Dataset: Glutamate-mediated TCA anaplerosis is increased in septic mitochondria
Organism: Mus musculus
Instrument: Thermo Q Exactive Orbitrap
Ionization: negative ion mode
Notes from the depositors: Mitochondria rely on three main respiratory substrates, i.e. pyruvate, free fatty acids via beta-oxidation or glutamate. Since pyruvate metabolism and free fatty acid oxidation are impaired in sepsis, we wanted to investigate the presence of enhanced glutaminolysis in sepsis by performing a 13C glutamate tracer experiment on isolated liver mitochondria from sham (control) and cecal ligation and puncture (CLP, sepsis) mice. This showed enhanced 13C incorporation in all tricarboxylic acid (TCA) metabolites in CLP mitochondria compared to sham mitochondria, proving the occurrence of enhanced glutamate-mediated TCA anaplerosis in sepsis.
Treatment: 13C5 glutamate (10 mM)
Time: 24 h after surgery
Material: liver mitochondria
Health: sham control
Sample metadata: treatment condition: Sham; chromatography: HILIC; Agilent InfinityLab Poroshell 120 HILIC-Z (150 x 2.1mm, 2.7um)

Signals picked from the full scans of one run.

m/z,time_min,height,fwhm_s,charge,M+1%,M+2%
121.030,1.65,7.1e5,9,-,-,-
75.009,1.66,9.8e5,16,-,-,-
172.098,1.66,2.7e5,16,-,-,-
340.944,1.66,2.5e5,9,-,-,-
551.163,1.67,3.1e5,6,-,-,-
341.084,1.67,2.8e5,7,-,-,-
688.460,1.67,2.6e5,12,-,-,-
405.109,1.67,2.5e5,23,-,-,-
71.014,1.68,5.6e5,6,-,-,-
339.283,1.68,4.3e5,12,-,-,-
678.055,1.68,2.9e5,12,-,-,-
212.076,1.69,4.1e6,4,-,-,-
101.025,1.69,1.3e6,3,-,-,-
208.060,1.69,1.0e6,3,-,-,-
161.046,1.69,7.3e5,10,-,-,-
122.025,1.69,5.9e5,18,-,-,-
683.169,1.69,2.8e5,6,-,-,-
73.030,1.69,2.1e5,7,-,-,-
89.025,1.70,1.1e6,11,-,-,-
119.035,1.70,8.0e5,4,-,-,-
99.147,1.71,6.8e5,5,-,-,-
103.040,1.72,9.7e5,13,-,-,-
87.045,1.72,9.0e5,13,-,-,-
76.028,1.73,4.0e6,6,-,-,-
115.040,1.73,4.0e5,14,-,-,-
212.076,1.75,4.3e6,3,-,-,-
208.060,1.75,9.5e5,2,-,-,-
127.015,1.75,6.9e5,21,-,-,-
529.227,1.75,5.2e5,19,-,-,-
89.023,1.75,3.9e5,4,-,-,-
119.035,1.76,6.5e5,7,-,-,-
113.025,1.76,4.9e5,4,-,-,-
339.284,1.76,1.9e5,7,-,-,-
79.957,1.77,8.8e5,10,-,-,-
101.025,1.78,1.1e6,16,-,-,-
490.162,1.78,1.0e6,20,-,-,-
208.060,1.78,9.4e5,5,-,-,-
75.009,1.78,9.0e5,2,-,-,-
765.227,1.78,6.8e5,20,-,-,-
105.038,1.78,6.4e5,54,-,-,-
71.014,1.78,2.6e5,7,-,-,-
341.100,1.79,1.7e6,7,-,-,-
181.010,1.79,1.5e6,9,-,-,-
134.047,1.79,5.3e5,9,-,-,-
113.025,1.79,4.3e5,5,-,-,-
341.101,1.80,1.1e6,5,-,-,-
550.205,1.80,6.7e5,6,-,-,-
550.165,1.81,6.7e5,2,-,-,-
156.103,1.81,6.6e5,3,-,-,-
522.184,1.81,3.8e5,13,1,33,-
159.030,1.81,3.5e5,125,-,-,-
914.274,1.81,2.8e5,14,1,44,-
208.072,1.82,4.4e5,14,-,-,-
208.071,1.83,9.7e5,15,-,-,-
211.065,1.83,5.3e5,13,1,16,-
75.009,1.84,9.3e5,125,-,-,-
79.958,1.84,3.8e5,5,-,-,-
491.165,1.84,2.0e5,18,-,-,-
221.025,1.85,2.3e6,6,-,-,-
400.093,1.85,5.0e5,16,1,25,-
178.958,1.86,1.8e6,3,-,-,-
79.957,1.86,1.2e6,9,-,-,-
632.185,1.86,3.6e5,15,-,-,-
208.073,1.86,2.7e5,7,-,-,-
102.976,1.87,1.3e6,2,-,-,-
223.021,1.87,1.0e6,25,1,7,-
134.048,1.87,6.9e5,111,-,-,-
89.025,1.87,6.9e5,3,-,-,-
263.036,1.87,5.0e5,25,-,-,-
113.025,1.87,3.5e5,2,-,-,-
401.148,1.87,2.0e5,3,-,-,-
221.025,1.88,3.0e6,2,-,-,-
116.072,1.88,2.7e5,19,-,-,-
181.010,1.89,2.8e6,26,1,4,24
423.113,1.89,4.5e5,19,-,-,-
781.234,1.89,2.0e5,32,1,38,-
425.087,1.90,2.0e5,17,-,-,-
178.958,1.91,1.6e6,8,-,-,-
166.995,1.91,4.1e5,22,-,-,-
168.990,1.91,2.0e5,13,-,-,-
102.976,1.92,1.8e6,11,-,-,-
142.991,1.92,4.9e5,21,-,-,-
192.974,1.92,2.8e5,12,-,-,-
158.951,1.92,2.1e5,10,-,-,-
140.995,1.95,4.3e5,28,-,-,-
113.025,1.95,3.0e5,114,-,-,-
483.135,1.96,9.3e5,16,1,19,-
267.147,1.99,3.4e5,11,-,-,-
203.104,2.05,4.5e5,18,-,-,-
244.131,2.05,4.0e5,37,-,-,-
256.992,2.05,2.6e5,28,-,-,-
258.988,2.05,2.1e5,32,-,-,-
208.060,2.06,5.9e5,13,-,-,-
249.979,2.06,3.0e5,100,-,-,-
221.025,2.07,2.5e6,4,-,-,-
179.015,2.07,2.2e6,18,-,-,-
114.056,2.07,6.1e5,111,-,-,-
148.044,2.07,6.0e5,20,1,7,-
207.010,2.07,5.1e5,30,-,-,-
164.999,2.07,3.4e5,25,-,-,-
208.071,2.08,4.4e5,14,-,-,-
139.000,2.08,3.6e5,29,-,-,-
141.017,2.11,2.6e6,16,-,-,-
417.138,2.11,7.4e5,15,-,-,-
291.990,2.12,2.0e5,44,-,-,-
179.015,2.16,2.2e6,8,-,-,-
258.147,2.21,3.6e5,41,-,-,-
221.025,2.21,2.1e6,8,-,-,-
89.025,2.21,5.0e5,3,-,-,-
208.071,2.22,3.7e5,25,-,-,-
683.225,2.24,2.5e6,3,1,26,7
387.115,2.24,1.3e6,8,1,12,-
892.293,2.24,4.9e5,6,1,49,12
417.127,2.24,2.1e5,9,-,-,-
208.061,2.27,4.1e5,20,-,-,-
159.103,2.28,1.1e6,112,-,-,-
89.025,2.28,5.9e5,86,-,-,-
130.088,2.33,2.8e6,7,-,-,-
232.976,2.34,2.3e5,110,-,-,-
141.017,2.36,3.1e6,8,-,-,-
251.104,2.46,2.4e5,26,-,-,-
173.094,2.47,6.2e5,34,-,-,-
148.041,2.49,9.0e5,88,-,-,-
141.017,2.52,3.1e6,7,-,-,-
208.060,2.52,4.2e5,12,-,-,-
472.205,2.54,2.6e5,16,1,23,-
141.017,2.59,3.2e6,7,-,-,-
180.067,2.69,1.5e6,42,-,-,-
208.061,2.70,3.5e5,11,-,-,-
361.142,2.70,2.3e5,35,-,-,-
341.110,2.72,2.6e6,13,-,-,-
179.015,2.78,9.0e5,36,-,-,-
452.136,2.78,7.8e5,20,1,18,-
243.063,2.78,3.3e5,17,1,10,-
208.071,2.78,2.5e5,10,-,-,-
141.017,2.82,3.3e6,9,-,-,-
147.020,2.82,3.2e5,119,1,7,-
187.109,2.83,1.8e6,15,-,-,-
121.030,2.83,8.8e5,111,-,-,-
212.091,2.88,8.1e5,35,-,-,-
231.136,2.88,2.4e5,27,-,-,-
217.120,2.92,1.8e6,16,1,9,-
173.094,2.92,4.6e5,14,-,-,-
141.017,2.98,4.2e6,10,-,-,-
151.026,2.98,2.1e5,18,-,-,-
208.071,3.03,2.7e5,10,-,-,-
244.131,3.04,4.8e5,16,-,-,-
208.061,3.06,3.0e5,8,-,-,-
203.104,3.06,2.6e5,13,1,9,-
141.017,3.14,4.4e6,16,-,-,-
208.061,3.15,3.0e5,14,-,-,-
219.082,3.22,3.5e5,11,-,-,-
201.125,3.27,1.9e5,65,-,-,-
148.041,3.28,8.4e5,8,-,-,-
341.110,3.30,1.5e6,38,-,-,-
208.071,3.32,2.9e5,16,-,-,-
208.061,3.35,3.0e5,18,-,-,-
87.045,3.39,7.8e5,106,1,5,-
235.077,3.40,2.8e5,18,-,-,-
208.061,3.47,3.2e5,13,-,-,-
214.182,3.47,2.4e5,129,-,-,-
99.009,3.48,2.6e5,17,-,-,-
140.108,3.49,8.2e5,117,-,-,-
142.021,3.49,2.0e5,66,-,-,-
217.004,3.50,1.1e6,100,1,6,-
156.103,3.50,1.0e6,115,-,-,-
148.041,3.50,9.0e5,46,-,-,-
127.015,3.50,8.8e5,110,-,-,-
146.025,3.50,4.1e5,114,-,-,-
262.167,3.51,2.1e5,108,-,-,-
127.002,3.56,8.4e5,36,1,4,-
122.025,3.56,8.4e5,110,-,-,-
136.041,3.56,3.9e5,136,-,-,-
150.056,3.56,2.0e5,114,-,-,-
116.929,3.57,2.3e5,66,-,-,-
174.114,3.57,2.0e5,97,-,-,-
322.188,3.58,2.4e5,84,-,-,-
202.988,3.59,2.0e5,43,-,-,-
244.131,3.60,7.1e5,8,1,11,-
201.026,3.60,3.8e5,108,-,-,-
209.071,3.61,1.8e6,5,1,10,6
156.013,3.63,7.4e5,122,-,-,-
94.030,3.63,7.0e5,115,-,-,-
276.053,3.63,5.4e5,23,-,-,-
372.072,3.63,3.3e5,17,-,-,-
79.957,3.64,2.0e6,2,-,-,-
79.957,3.66,3.8e6,3,-,-,-
209.063,3.66,2.3e6,25,-,-,-
102.976,3.66,2.0e6,4,-,-,-
179.015,3.66,2.9e5,14,-,-,-
89.025,3.68,3.7e5,2,-,-,-
178.958,3.68,2.0e5,10,-,-,-
114.056,3.70,5.1e5,5,-,-,-
102.976,3.71,1.4e6,4,-,-,-
103.040,3.71,5.0e5,7,-,-,-
141.017,3.72,1.3e6,6,-,-,-
121.030,3.72,5.7e5,4,-,-,-
101.025,3.72,5.2e5,2,-,-,-
292.042,3.73,4.8e5,20,-,-,-
93.973,3.74,3.2e5,6,-,-,-
208.060,3.75,4.1e6,7,-,-,-
81.953,3.77,2.0e5,6,-,-,-
156.103,3.78,8.2e5,6,-,-,-
101.025,3.78,4.3e5,3,-,-,-
122.025,3.80,5.7e5,23,1,10,-
208.095,3.83,2.5e5,2,-,-,-
81.953,3.83,2.3e5,6,-,-,-
330.062,3.83,1.9e5,26,-,-,-
207.659,3.84,2.1e5,4,-,-,-
439.120,3.85,4.6e6,39,1,16,-
94.030,3.85,6.6e5,22,-,-,-
159.103,3.85,6.5e5,6,-,-,-
103.040,3.85,6.5e5,23,-,-,-
93.973,3.85,4.9e5,7,-,-,-
105.038,3.85,4.8e5,28,-,-,-
417.132,3.85,3.6e5,9,-,-,-
206.050,3.86,6.5e5,13,-,-,-
208.942,3.87,5.4e5,5,-,-,-
208.046,3.88,2.4e5,7,-,-,-
209.071,3.89,5.7e5,6,-,-,-
208.082,3.90,5.4e5,9,-,-,-
208.096,3.90,3.5e5,4,-,-,-
212.065,3.90,2.9e5,26,-,-,-
208.109,3.90,2.8e5,5,-,-,-
208.035,3.91,3.0e5,10,-,-,-
208.023,3.91,2.5e5,14,-,-,-
208.108,3.91,2.4e5,5,-,-,-
208.022,3.92,2.2e5,4,-,-,-
208.101,3.93,2.0e5,20,-,-,-
547.294,3.94,5.9e5,32,-,-,-
208.029,3.94,1.9e5,18,-,-,-
307.991,3.95,4.6e5,33,-,-,-
208.042,3.95,3.0e5,6,-,-,-
208.075,3.96,1.3e6,13,-,-,-
548.286,3.96,2.6e5,29,1,33,-
417.153,3.96,2.2e5,11,-,-,-
420.138,3.97,5.6e5,31,-,-,-
207.659,3.97,2.2e5,14,-,-,-
208.944,3.98,4.3e5,4,-,-,-
208.474,3.98,2.1e5,8,-,-,-
546.290,3.99,2.5e6,32,-,-,-
159.103,3.99,6.2e5,14,1,11,-
93.972,3.99,6.1e5,6,-,-,-
81.953,3.99,3.5e5,10,-,-,-
206.050,4.00,7.0e5,14,-,-,-
419.134,4.02,3.6e6,30,-,-,-
417.124,4.02,3.1e5,25,-,-,-
210.064,4.03,4.8e5,13,-,-,-
80.965,4.03,2.3e5,5,-,-,-
207.194,4.04,6.5e5,17,-,-,-
208.079,4.04,5.7e5,6,-,-,-
207.986,4.04,5.7e5,18,-,-,-
208.144,4.04,3.3e5,6,-,-,-
208.041,4.04,2.3e5,7,-,-,-
156.103,4.05,1.0e6,14,-,-,-
207.193,4.05,5.7e5,4,-,-,-
211.073,4.05,5.6e5,24,-,-,-
222.045,4.05,5.2e5,27,-,-,-
214.182,4.05,3.0e5,4,-,-,-
208.054,4.06,4.1e5,7,-,-,-
417.127,4.06,3.8e5,5,-,-,-
208.036,4.06,3.4e5,4,-,-,-
87.045,4.07,9.7e5,29,-,-,-
208.096,4.07,4.2e5,3,-,-,-
207.987,4.07,3.4e5,10,-,-,-
151.063,4.07,2.0e5,3,-,-,-
140.108,4.08,7.7e5,21,-,-,-
208.060,4.10,4.6e6,6,-,-,-
114.056,4.11,7.3e5,19,-,-,-
136.041,4.11,3.4e5,10,-,-,-
81.953,4.11,2.3e5,5,-,-,-
441.116,4.12,4.4e5,38,-,-,-
208.944,4.12,3.6e5,5,-,-,-
151.063,4.12,3.4e5,3,-,-,-
366.055,4.13,2.0e5,40,-,-,-
93.973,4.14,3.0e5,3,-,-,-
156.013,4.15,7.1e5,28,-,-,-
114.056,4.17,6.0e5,3,1,10,-
208.051,4.18,2.9e5,9,-,-,-
670.173,4.19,4.2e5,12,1,33,-
151.063,4.20,2.0e6,3,-,-,-
133.052,4.20,3.3e5,3,-,-,-
618.348,4.20,3.2e5,13,1,30,-
159.103,4.21,7.7e5,6,-,-,-
121.030,4.21,7.2e5,29,-,-,-
290.069,4.21,3.1e6,19,-,-,-
217.120,4.21,1.1e6,4,-,-,-
127.015,4.21,6.5e5,28,-,-,-
140.108,4.22,8.6e5,6,-,-,-
426.193,4.23,5.2e5,10,1,19,-
148.041,4.24,9.3e5,9,-,-,-
141.017,4.25,3.2e6,8,-,-,-
276.053,4.25,6.9e5,9,1,9,8
267.074,4.25,2.5e5,11,1,16,-
301.131,4.25,2.2e5,9,-,-,-
79.957,4.26,1.9e6,2,-,-,-
467.220,4.26,3.4e5,11,-,-,-
372.072,4.26,2.9e5,9,1,17,-
291.072,4.26,2.9e5,16,-,-,-
360.136,4.27,6.4e5,15,1,8,5
201.026,4.28,3.4e5,77,-,-,-
187.109,4.29,4.7e5,19,1,9,-
133.052,4.30,1.7e6,5,-,-,-
217.120,4.32,1.7e6,10,-,-,-
401.131,4.32,2.5e5,30,-,-,-
404.100,4.32,2.4e5,15,-,-,-
141.017,4.33,4.1e6,6,-,-,-
148.041,4.33,9.5e5,19,-,-,-
382.118,4.33,9.4e5,19,-,-,-
217.004,4.33,9.3e5,41,-,-,-
159.103,4.33,9.1e5,46,-,-,-
121.030,4.33,8.3e5,84,-,-,-
122.025,4.33,7.9e5,56,-,-,-
127.002,4.33,6.9e5,26,1,4,-
103.040,4.33,6.7e5,56,-,-,-
201.125,4.33,3.1e5,27,1,15,-
223.021,4.33,2.4e5,19,-,-,-
116.929,4.37,2.5e5,105,-,-,-
133.052,4.41,3.5e6,7,-,-,-
267.100,4.41,4.5e5,15,1,14,-
255.049,4.41,4.3e5,37,-,-,-
99.009,4.41,2.0e5,2,-,-,-
161.046,4.44,3.5e5,134,1,9,-
127.015,4.45,8.4e5,107,1,6,-
112.052,4.45,2.8e5,17,-,-,-
99.009,4.45,2.5e5,7,-,-,-
249.032,4.45,2.4e5,100,-,-,-
133.052,4.47,4.4e6,4,-,-,-
218.140,4.49,2.3e5,114,-,-,-
151.066,4.49,2.1e5,7,-,-,-
214.182,4.51,2.6e5,116,-,-,-
94.030,4.52,7.6e5,79,-,-,-
106.070,4.58,2.2e6,11,-,-,-
258.147,4.59,1.4e6,29,1,13,-
106.070,4.63,2.8e6,4,-,-,-
233.066,4.63,8.1e5,98,-,-,-
148.041,4.64,9.8e5,15,-,-,-
101.025,4.67,7.3e5,89,-,-,-
99.009,4.67,2.6e5,10,-,-,-
369.080,4.69,4.7e5,91,-,-,-
106.070,4.70,2.7e6,2,-,-,-
151.060,4.72,3.8e5,14,-,-,-
493.181,4.73,2.9e5,78,-,-,-
150.060,4.80,2.2e6,27,-,-,-
136.041,4.80,4.1e5,113,-,-,-
141.017,4.81,2.9e6,12,-,-,-
164.072,4.81,8.7e5,14,-,-,-
521.150,4.84,2.9e5,56,-,-,-
151.060,4.86,4.5e5,8,1,6,-
151.060,4.86,4.4e5,12,1,6,-
499.168,4.88,3.0e5,87,-,-,-
347.097,4.89,1.6e6,94,-,-,-
148.041,4.89,1.0e6,12,-,-,-
164.072,4.89,9.4e5,14,-,-,-
249.092,4.95,9.3e5,14,1,10,-
226.055,4.95,3.3e5,994,-,-,-
308.126,4.98,3.3e5,10,1,14,-
153.067,5.04,5.8e5,34,-,-,-
219.082,5.04,5.0e5,19,-,-,-
262.088,5.04,2.2e5,21,-,-,-
267.100,5.05,3.1e5,18,1,17,-
141.017,5.08,2.5e6,56,-,-,-
106.070,5.09,3.9e6,4,-,-,-
156.103,5.11,1.5e6,80,-,-,-
148.041,5.11,9.8e5,13,-,-,-
156.013,5.11,8.6e5,77,1,7,-
237.089,5.11,3.1e5,15,1,17,-
106.070,5.13,3.9e6,2,-,-,-
114.056,5.14,8.3e5,79,-,-,-
219.082,5.14,5.5e5,9,1,9,7
281.115,5.15,8.2e5,17,1,13,-
251.105,5.15,4.9e5,17,-,-,-
106.070,5.16,4.3e6,3,-,-,-
405.188,5.16,2.5e5,17,-,-,-
99.009,5.18,2.4e5,81,-,-,-
217.004,5.20,5.0e5,55,-,-,-
187.109,5.23,3.3e6,16,1,8,-
208.066,5.23,2.7e6,13,-,-,-
164.072,5.23,8.5e5,14,-,-,-
102.976,5.23,4.5e5,16,-,-,-
143.119,5.23,2.1e5,18,-,-,-
151.060,5.26,5.2e5,15,-,-,-
148.041,5.29,8.6e5,14,-,-,-
181.010,5.36,2.6e5,49,-,-,-
301.132,5.38,2.0e5,18,-,-,-
258.147,5.39,1.3e6,14,1,12,-
217.120,5.42,1.9e6,13,1,10,-
132.049,5.42,6.2e5,26,-,-,-
146.046,5.42,2.2e5,40,-,-,-
132.049,5.48,7.3e5,2,-,-,-
153.067,5.49,9.1e5,15,-,-,-
156.103,5.50,1.2e6,8,-,-,-
148.041,5.50,7.2e5,14,-,-,-
164.072,5.58,3.7e6,3,-,-,-
156.103,5.58,1.2e6,5,-,-,-
94.030,5.59,6.5e5,4,-,-,-
105.038,5.59,4.8e5,84,-,-,-
208.066,5.59,1.5e6,17,-,-,-
132.049,5.59,7.5e5,7,-,-,-
103.040,5.59,7.1e5,8,-,-,-
